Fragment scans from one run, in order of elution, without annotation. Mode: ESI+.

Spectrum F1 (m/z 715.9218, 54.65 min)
356.6700 21
357.0140 23
371.6610 9
383.8600 7
384.8300 99
398.7570 22
399.7390 30
425.7160 18
426.7800 96
440.8270 13
441.5400 16
441.9211 25
442.9311 9
467.6560 7
468.8960 75
472.7160 7
477.8810 9
479.7060 7
483.8370 41
493.8110 11
495.8670 10
496.3070 11
496.8300 10
510.9530 100
514.8671 53
515.7870 14
521.7620 26
527.1250 11
536.8831 23
542.8511 48
549.9710 8
563.8311 22
564.8470 24
578.9700 76
591.9321 26
606.0200 57

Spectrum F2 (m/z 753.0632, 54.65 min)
88.0610 81
102.0901 26
184.0390 100
205.8620 11
229.0150 7
357.2120 8
384.8841 28
399.8940 8
426.7951 11
432.0370 10
440.4680 19
440.9200 11
441.7040 8
468.5080 9
468.9661 13
482.9270 11
483.7840 8
511.7500 7
538.1501 7
541.8441 9
552.9150 29
555.9320 10
584.3230 9
588.3531 10
610.9521 7
612.6070 7
629.5830 9
632.4481 7
632.9911 76
658.9460 18
675.0470 7
684.2170 12
684.8780 9
710.8231 15
729.0540 7
735.3431 9

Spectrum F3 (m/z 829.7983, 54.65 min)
82.9510 3
86.0580 3
97.0650 3
183.9820 35
208.9660 2
225.2200 7
271.0680 3
272.2261 9
327.9530 3
428.1540 3
441.8951 4
450.4470 2
457.7390 2
466.8200 4
479.7701 2
518.2991 4
523.5150 31
570.2100 6
570.6180 100
607.2700 4
624.7050 3
635.9720 2
646.5170 7
660.9720 4
686.4100 2
748.0270 2

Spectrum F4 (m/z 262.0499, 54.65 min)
57.0521 13
71.0550 4
89.0311 5
99.0551 42
100.0430 9
108.9640 6
114.8431 7
120.1270 7
125.0400 5
133.0680 9
136.1501 7
149.9470 6
155.8110 5
158.9451 21
160.0200 46
161.0200 4
164.1581 4
171.7911 6
175.9811 7
176.8070 4
177.8790 100
188.0010 4
189.9330 22
190.2460 4
202.1451 12
204.1050 4
206.0120 4
214.9431 4
216.2650 5
217.0120 5
218.0061 21
218.8251 5
219.9670 14
226.8920 6
234.1590 4
244.0421 10

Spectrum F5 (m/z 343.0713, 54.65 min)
54.9360 15
56.9340 12
73.0201 74
73.9601 11
75.0630 28
91.0280 100
92.0731 26
93.1080 24
101.0870 9
105.0121 68
121.0080 9
135.1080 10
136.9400 9
143.8871 7
149.0250 7
157.0610 7
163.0410 100
170.9520 9
183.1340 22
200.1551 7
205.1231 7
210.9851 31
212.8680 11
223.0150 8
227.1181 14
237.2400 7
243.0331 8
254.9861 40
256.9510 18
273.0901 7
283.2160 21
287.0760 14
301.0520 17
325.2381 10
326.9211 43
327.3210 10

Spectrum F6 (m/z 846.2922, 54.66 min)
72.9010 15
85.9850 12
149.0730 12
220.9740 42
225.1220 94
238.9590 85
269.1030 9
284.1730 10
285.0050 14
295.1620 100
298.8781 35
299.2660 15
313.2420 16
354.7960 22
355.1041 16
359.0091 19
362.9480 17
369.0231 41
387.9581 15
438.9740 16
445.6910 14
451.3200 13
485.1171 21
505.8331 9
507.1990 14
549.5660 19
551.5260 25
554.9500 9
575.4030 10
575.9130 12
603.8800 15
608.2820 18
643.8960 11
662.2320 12
676.9581 16
786.4241 10

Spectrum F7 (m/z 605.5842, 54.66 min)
67.0020 7
70.9101 15
81.0760 18
83.0930 11
95.0030 15
97.0241 15
102.1030 7
125.1050 5
134.9670 5
163.0350 8
194.9330 5
247.2700 4
264.2200 11
265.1100 10
266.2691 6
299.2570 64
312.8130 10
345.1681 9
346.2761 46
396.1970 4
402.6510 7
415.9310 7
430.9390 3
448.1270 3
457.7641 13
471.8951 3
472.7700 10
473.3390 9
499.7820 7
505.2541 4
521.9530 4
539.7510 4
541.7541 5
564.0840 5
570.6520 57
605.5870 100

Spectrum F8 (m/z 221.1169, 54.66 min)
56.9331 9
62.9290 3
72.9670 100
73.9330 47
74.9701 5
86.9411 10
88.0890 9
91.0720 99
91.9911 49
93.0540 2
95.9701 2
112.1000 2
135.0840 2
138.1050 5
152.0130 2
154.1160 2
162.0630 4
165.8160 3
166.1280 5
176.0850 3
180.0070 5
194.0661 4
207.1411 6
207.9690 6

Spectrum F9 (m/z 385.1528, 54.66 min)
56.9830 14
66.9211 4
73.0301 21
82.8910 4
88.1161 8
91.0080 11
101.0890 23
101.9711 17
110.9670 57
129.1530 100
133.1430 4
147.0260 54
148.9100 5
167.9330 4
170.0660 4
224.0701 11
225.0170 14
226.0521 9
226.8670 12
227.2510 7
227.8310 11
228.9720 4
229.9440 4
230.2730 4
241.0830 7
242.1090 6
285.0220 18
298.2901 5
298.9621 8
301.9841 4
327.9550 4
354.9840 17
355.3841 4
360.0091 4
370.4290 4
371.1720 7

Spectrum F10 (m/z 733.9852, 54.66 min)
74.0411 100
183.0070 19
184.0710 72
185.0900 37
326.0260 23
355.6700 26
380.8870 20
381.7690 26
384.7170 19
386.7561 15
387.9840 20
423.9471 48
426.9360 25
439.0140 17
440.7150 22
465.8210 67
466.8951 29
468.7490 41
483.8040 35
507.7811 62
510.9410 20
511.6620 24
514.9200 22
521.8730 21
525.9070 24
536.7790 34
541.9250 27
542.8921 28
549.8690 36
559.6440 25
564.1470 17
592.2161 25
618.8931 25
623.7310 20
655.8290 34
716.0171 21

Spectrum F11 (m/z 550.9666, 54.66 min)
72.9990 7
90.9971 2
148.9861 19
149.9691 4
167.0401 10
168.0370 6
221.1180 47
222.0421 28
224.9630 26
226.0110 18
227.0340 4
228.1321 3
239.0350 55
240.1021 39
282.1660 3
295.1111 14
296.0720 20
299.1260 19
300.1050 14
313.2550 3
313.9000 5
314.2981 6
355.0570 10
356.0080 6
369.2010 6
370.0760 22
381.9370 4
383.0351 70
423.9830 4
424.8260 100
439.1510 6
466.7791 56
467.3210 4
495.3091 13
508.8550 20
522.8450 3

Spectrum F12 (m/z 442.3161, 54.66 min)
57.0850 4
58.9220 27
59.9960 18
71.0261 3
73.9570 4
88.0581 100
99.0100 23
100.1350 9
102.1021 37
114.9720 3
117.1250 6
133.0060 2
138.1270 2
153.1091 3
165.0850 3
170.0911 2
181.0520 3
200.1510 2
203.1111 3
228.1230 3
233.2321 5
258.9000 3
267.2820 3
277.1420 2
311.7310 2
314.9540 2
322.2400 4
337.1040 3
340.6530 3
346.1100 3
353.0810 7
356.0800 5
356.8050 4
382.1201 4
383.6761 4
424.5141 6

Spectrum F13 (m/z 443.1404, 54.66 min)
71.0601 11
121.1001 5
139.0110 11
149.0511 2
167.0380 2
185.0320 26
203.1591 100
221.0150 3
222.0780 3
240.0740 3
315.3380 4

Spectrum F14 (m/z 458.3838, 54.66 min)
70.9931 6
74.0710 9
82.9910 5
86.9701 4
88.0900 100
98.9870 5
102.1110 58
115.0231 6
127.0431 55
129.1521 5
137.9621 5
151.1400 5
159.0311 5
164.9480 6
181.1021 21
184.0490 5
184.9750 10
198.8370 8
199.2140 9
203.1911 53
213.0351 5
230.0991 9
245.0680 10
270.2450 5
309.0680 4
347.6941 5
356.9410 6
357.4050 6
358.6960 15
359.2030 5
377.3940 7
384.9521 6
403.0001 9
404.1130 5
440.3320 5
441.3681 9

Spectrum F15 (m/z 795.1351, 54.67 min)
101.8970 24
103.0940 100
122.8970 38
136.9690 29
176.0510 16
184.0351 67
201.0751 16
384.8170 30
466.8690 16
468.2500 16
468.8461 17
502.7661 15
506.0610 18
509.8191 53
510.6780 28
525.0601 42
525.7320 27
526.1800 19
527.5550 13
550.8290 34
551.8300 62
552.2560 76
553.0240 33
554.0701 18
554.8970 18
567.0600 19
583.0731 16
584.0160 71
585.0760 16
614.0040 12
632.9720 16
651.9390 17
652.8550 13
689.2350 12
696.8010 15
752.8201 29

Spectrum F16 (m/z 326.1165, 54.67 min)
56.9750 9
59.0121 34
71.0051 8
88.0650 8
112.1220 3
117.1050 3
121.0300 3
134.9921 4
141.0530 3
141.9900 2
160.9070 2
165.1010 7
165.9780 2
169.1180 2
183.0400 7
209.0650 4
241.9810 100
253.0830 2
284.0970 10
308.0361 2

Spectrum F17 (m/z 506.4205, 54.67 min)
88.0891 100
213.0620 3
420.0261 3

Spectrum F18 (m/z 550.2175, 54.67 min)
148.9960 2
221.0870 3
222.0481 4
222.8830 4
224.0890 2
224.9901 2
226.0200 3
239.0820 4
240.0560 5
241.0551 5
299.0491 2
301.1140 3
302.2400 2
355.8270 2
356.7470 29
384.1270 3
384.7851 100
398.9070 3
426.8230 60
468.8711 38
510.9460 14

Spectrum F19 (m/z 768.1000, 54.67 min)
74.0780 29
80.9350 9
125.0420 12
170.9561 10
184.0890 100
247.1300 19
305.1481 21
341.9250 9
354.6840 9
361.2710 10
372.8251 17
383.8671 16
384.6641 15
397.9090 13
425.5220 8
426.4180 12
432.9130 15
436.8810 8
440.7180 15
442.1110 19
466.9680 11
468.5650 25
479.9751 11
510.8870 59
526.0610 26
536.1500 10
547.0000 22
552.9440 82
557.7540 8
558.2000 19
561.0641 25
584.8870 65
589.0020 13
627.9980 11
640.2770 14
725.2350 9

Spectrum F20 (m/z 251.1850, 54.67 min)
56.9440 38
58.9740 86
59.9420 42
84.9940 6
96.0571 23
99.0750 26
100.9330 23
102.1320 77
102.9640 8
120.0601 8
121.0461 22
125.0051 10
126.1061 6
140.0820 11
147.9900 5
150.1390 30
151.1500 7
153.9010 15
163.9761 8
165.1151 15
165.9790 10
176.0250 10
178.1621 12
178.8540 7
180.1790 9
191.7780 6
192.2301 8
193.0300 8
196.0921 49
206.1210 6
207.0751 8
215.0360 10
217.1581 8
224.1200 31
234.0730 24
235.1251 100

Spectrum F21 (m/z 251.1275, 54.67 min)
57.0090 11
58.9581 100
68.9360 2
95.0171 11
96.9950 3
98.9570 25
104.9920 3
109.1191 2
116.8911 2
120.0070 8
135.1800 4
137.1051 2
149.0170 22
152.9570 7
163.0380 3
191.1490 3
208.8540 2
233.0701 9

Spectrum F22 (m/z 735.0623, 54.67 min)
74.0480 38
85.0190 13
88.0531 15
102.1000 100
140.0640 7
201.0550 8
382.7210 39
397.6790 7
424.9120 21
426.3470 14
438.8440 7
441.7980 6
461.0620 8
466.9850 15
469.7120 12
471.8860 7
481.8210 30
483.8200 10
494.7280 10
496.1181 20
508.3290 8
508.9571 37
509.3771 7
510.9060 17
511.8061 16
522.1860 6
523.9821 54
537.8380 9
545.4530 6
550.9490 92
558.6291 6
583.0000 19
618.1330 8
619.8000 17
656.5270 6
656.8920 16

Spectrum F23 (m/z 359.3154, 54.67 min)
54.9061 10
57.0240 10
69.0920 4
71.0880 7
73.0430 9
75.0380 2
83.0490 3
91.0500 6
97.0100 10
99.0660 100
100.0300 40
144.9271 2
149.1420 2
174.9791 2
176.9810 7
225.0280 3
269.0311 3
270.0930 16
285.3021 3
341.1770 12

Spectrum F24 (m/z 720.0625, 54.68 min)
88.0611 100
360.8031 12
384.8860 10
386.8251 16
398.8430 13
402.7991 31
427.7580 11
428.8460 14
429.9660 10
458.7700 24
469.8371 11
470.7890 14
481.9850 11
483.5420 12
486.7610 35
496.7070 19
497.8540 34
498.7281 11
500.7801 14
509.5001 15
512.9900 11
514.7020 29
523.7950 17
525.7820 52
527.0550 11
529.6020 13
538.7131 17
546.8141 11
553.6530 20
559.9011 12
567.8630 17
581.9601 14
583.1031 23
609.9410 29
621.0130 19
659.8640 19

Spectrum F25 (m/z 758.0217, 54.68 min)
72.9720 14
91.0150 5
149.0220 16
167.0711 15
183.9931 88
221.0881 16
225.1271 8
238.7490 6
239.1360 10
281.0210 14
285.1510 8
299.0750 100
341.0020 12
344.9030 9
355.1030 28
358.8040 17
359.1500 18
384.7710 34
399.6980 9
400.9910 7
414.8860 18
415.2331 8
426.4700 9
426.9060 15
429.1210 20
441.7220 8
468.8870 17
484.0251 9
484.7480 9
502.9970 19
510.6640 8
511.0420 13
525.9150 21
553.0010 41
557.5850 5
584.9890 7

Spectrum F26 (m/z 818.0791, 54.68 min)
240.8981 32
257.1250 19
356.8240 56
358.8020 79
386.4770 49
402.9370 25
425.9590 19
428.9330 41
429.4971 26
440.7810 22
442.9740 19
444.1320 23
453.7410 33
471.0800 21
479.9390 33
484.7430 27
485.6690 27
486.7600 51
498.6700 25
511.6800 23
512.9020 23
527.8290 90
537.8981 17
539.8540 17
542.0620 24
554.0030 36
555.0240 100
555.4300 30
571.0200 22
580.9711 28
585.1691 18
619.8020 26
631.7850 29
646.1460 17
668.4280 25
760.2760 19

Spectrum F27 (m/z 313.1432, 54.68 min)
54.9581 54
55.9300 13
57.0140 44
69.0240 15
71.0760 45
72.9510 5
78.9870 8
81.0861 50
82.1150 21
83.0331 11
88.1031 8
91.0350 56
91.9760 28
93.0670 20
97.1240 26
111.0720 15
116.9690 6
121.0910 50
125.0100 6
131.0481 7
139.0591 100
147.0531 6
149.0290 54
149.9630 12
150.9791 21
159.0361 5
185.1180 19
187.1030 9
203.0840 80
223.0551 5
225.1421 24
226.1221 68
227.0450 19
255.0670 7
269.2020 7
297.0311 6

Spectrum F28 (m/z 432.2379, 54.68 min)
62.9530 4
73.0370 7
73.9440 13
87.9940 18
90.9430 10
97.1111 6
99.0030 6
102.1040 20
107.8460 4
119.0250 100
121.9470 5
123.0600 4
132.9871 12
135.0700 23
147.0321 5
152.0100 6
167.1770 7
221.1280 5
243.0760 4
244.9820 7
281.2991 13
283.8370 6
298.9781 10
304.9830 5
305.8351 6
317.2271 4
343.2440 10
345.9871 6
360.0080 10
361.1220 7
361.8450 42
372.1591 8
413.7451 5
414.2990 11
415.2490 5
415.9781 5

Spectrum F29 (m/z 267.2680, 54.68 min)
55.0151 13
56.9271 100
68.9680 15
71.0170 14
80.9620 13
83.0280 12
95.0770 31
97.0710 22
98.9750 26
101.0120 11
104.9821 9
107.0400 20
108.9770 19
111.1281 11
113.0850 6
119.0760 17
121.0711 13
123.0220 24
126.9211 6
133.1751 14
135.1310 14
137.1721 12
147.1290 18
148.9990 22
151.1021 17
153.0741 7
163.0260 11
165.0460 13
166.8050 6
169.0200 14
178.9551 9
193.1090 8
206.9400 6
211.1060 12
239.2100 7
249.1630 18

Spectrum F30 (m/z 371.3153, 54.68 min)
56.9450 10
73.0210 77
75.0390 20
88.0330 7
90.9980 88
93.0611 20
101.0740 11
102.0850 11
103.1170 8
110.9871 20
111.9111 12
129.0240 28
129.9711 17
130.9781 9
136.9611 12
146.9880 21
147.9721 9
149.0550 10
150.8650 10
167.1240 9
187.1370 30
219.1831 10
227.2020 6
229.0780 7
249.1190 7
271.0600 24
284.8940 75
286.0630 18
287.0331 100
299.1841 11
304.9261 10
331.2090 8
355.0640 36
357.0050 55
359.1340 7
360.0030 27

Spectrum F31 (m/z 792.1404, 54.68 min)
84.9210 19
86.0780 9
102.0460 100
128.9781 7
184.2390 8
196.7920 7
277.2100 11
292.7980 6
314.3641 31
361.0740 7
401.0140 6
402.0720 6
427.0221 7
439.0860 10
439.8340 12
441.9210 6
442.7531 19
468.8161 19
497.8100 8
515.3510 17
522.0870 15
524.0810 12
529.6850 6
538.1820 10
542.8040 10
549.1510 9
550.6580 9
554.8860 10
565.9020 14
586.6381 7
622.1020 8
656.9690 6
714.0410 22
722.1050 7
745.9650 7
774.8740 7

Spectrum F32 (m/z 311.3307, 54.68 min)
55.0390 2
56.9500 7
69.0560 4
71.0850 6
72.9890 18
83.0671 4
85.0500 2
91.0320 12
95.0070 3
97.0491 3
101.0430 2
101.9900 2
111.0450 3
149.0511 2
221.0511 93
224.9720 42
227.0981 5
239.0540 100

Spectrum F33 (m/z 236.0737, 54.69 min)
44.9141 7
57.0040 96
58.0020 44
58.9780 15
68.9570 4
70.9541 7
77.0990 7
81.8840 4
89.0990 4
95.0590 33
101.0910 7
102.1370 39
104.0430 9
104.9121 7
106.9091 9
109.0700 4
124.1300 9
132.0400 5
133.0080 8
134.1130 7
138.0741 4
139.1501 4
140.9831 16
143.9200 5
147.9360 4
164.0121 8
171.0790 4
175.0971 5
179.0700 22
180.0961 100
194.1450 5
200.1801 5
218.0930 10
219.0380 80
219.8130 6
222.1000 5

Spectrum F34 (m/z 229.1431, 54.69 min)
54.9530 9
69.0760 25
71.0371 2
73.0010 4
83.0220 5
83.9970 2
88.0110 12
95.0670 5
97.0471 4
100.0940 100
100.9481 2
105.0340 2
108.0740 2
114.0681 19
114.9911 16
145.0320 2
150.9271 3
183.0570 3

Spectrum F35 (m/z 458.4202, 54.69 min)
74.0570 38
82.0840 3
84.9980 6
88.1080 100
89.0231 6
102.1251 20
109.0861 8
123.1090 4
127.1140 45
139.0730 6
141.1701 4
142.1030 4
149.1510 4
176.8500 5
180.9200 4
199.0761 11
203.0081 32
209.2090 5
226.8221 3
269.1150 3
291.1970 11
308.3480 41
308.7870 6
331.7400 7
339.4190 6
340.7980 4
346.2660 4
358.0330 8
358.9271 4
372.3560 5
379.8190 4
384.3520 4
390.0320 3
402.9650 3
432.7460 3
440.1851 8

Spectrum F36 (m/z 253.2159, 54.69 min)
55.0651 15
56.9871 55
58.9450 18
68.9960 33
71.1010 15
81.1061 17
84.9620 9
89.0660 12
93.0790 13
95.0610 30
97.0980 47
99.0280 95
103.0480 7
107.0301 6
109.0850 19
121.0541 18
131.0750 8
133.0090 11
135.0911 7
141.0680 58
147.0900 21
151.1341 21
155.1020 8
158.9330 10
161.0511 11
162.9430 6
165.0621 10
179.0120 23
183.0670 8
193.0530 7
197.0370 100
210.9690 8
225.1900 11
228.8651 7
235.2290 18
235.8790 11

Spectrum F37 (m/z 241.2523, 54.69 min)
54.9190 62
57.0051 84
58.0681 15
69.0620 100
71.0831 35
73.0940 29
81.0960 21
82.9491 74
85.0320 31
93.0851 47
95.0620 65
97.0710 46
99.1370 14
100.1140 27
101.0891 19
102.1400 83
104.9711 53
109.0160 39
111.0050 29
113.9551 13
124.9720 20
129.0580 23
134.9570 18
140.9270 19
147.0911 16
148.9720 25
153.0391 34
156.9151 22
162.8881 12
166.9930 22
170.9290 15
181.0730 26
185.0600 53
198.9840 13
212.9711 38
223.0991 95

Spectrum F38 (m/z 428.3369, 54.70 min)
56.9470 12
57.9081 3
68.9880 2
70.9911 16
74.0120 5
80.9961 3
87.9970 9
97.0310 2
102.1411 4
111.0470 3
121.0880 13
139.0930 34
140.0891 16
149.0860 2
150.1050 3
167.1271 3
184.9881 24
186.0750 16
203.1160 100
204.0540 64

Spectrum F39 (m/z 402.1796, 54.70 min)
57.0840 42
70.9630 64
80.9260 23
85.0890 55
97.0240 14
99.1210 23
148.9201 28
149.8900 18
151.1391 22
163.0900 21
167.9510 14
169.0970 18
170.1850 15
221.9701 31
223.1120 39
223.7921 48
224.9880 66
225.9960 36
227.0670 75
228.0110 100
239.1191 19
239.9440 24
240.9811 31
241.8070 29
242.1160 62
257.0720 19
295.9910 26
296.7750 16
297.1820 27
298.1570 71
300.0531 27
302.1880 83
319.2001 29
345.1590 48
363.1830 96
387.2711 29

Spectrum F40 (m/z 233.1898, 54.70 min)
56.9481 100
58.8901 35
66.9390 12
81.0510 8
82.9490 9
84.0880 8
88.9650 12
95.0511 44
105.0011 15
106.8990 26
111.1301 14
117.9340 7
123.1090 17
127.0201 9
131.0940 14
132.9640 14
134.8740 12
144.9090 29
149.0331 23
158.8950 18
161.0180 13
163.1401 17
168.0880 9
168.9010 12
172.9470 8
175.0800 28
177.0820 37
178.0811 18
186.9080 10
188.9420 7
191.1290 22
205.2500 33
215.1400 60
215.7550 7
218.0940 7
222.9790 7

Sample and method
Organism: Homo sapiens
Acquired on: Orbitrap Eclipse
Study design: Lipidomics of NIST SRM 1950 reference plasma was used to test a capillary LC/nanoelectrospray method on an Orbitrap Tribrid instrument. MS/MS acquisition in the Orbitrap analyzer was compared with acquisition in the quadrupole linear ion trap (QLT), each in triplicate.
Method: MS/MS in quadrupole linear ion trap
Material: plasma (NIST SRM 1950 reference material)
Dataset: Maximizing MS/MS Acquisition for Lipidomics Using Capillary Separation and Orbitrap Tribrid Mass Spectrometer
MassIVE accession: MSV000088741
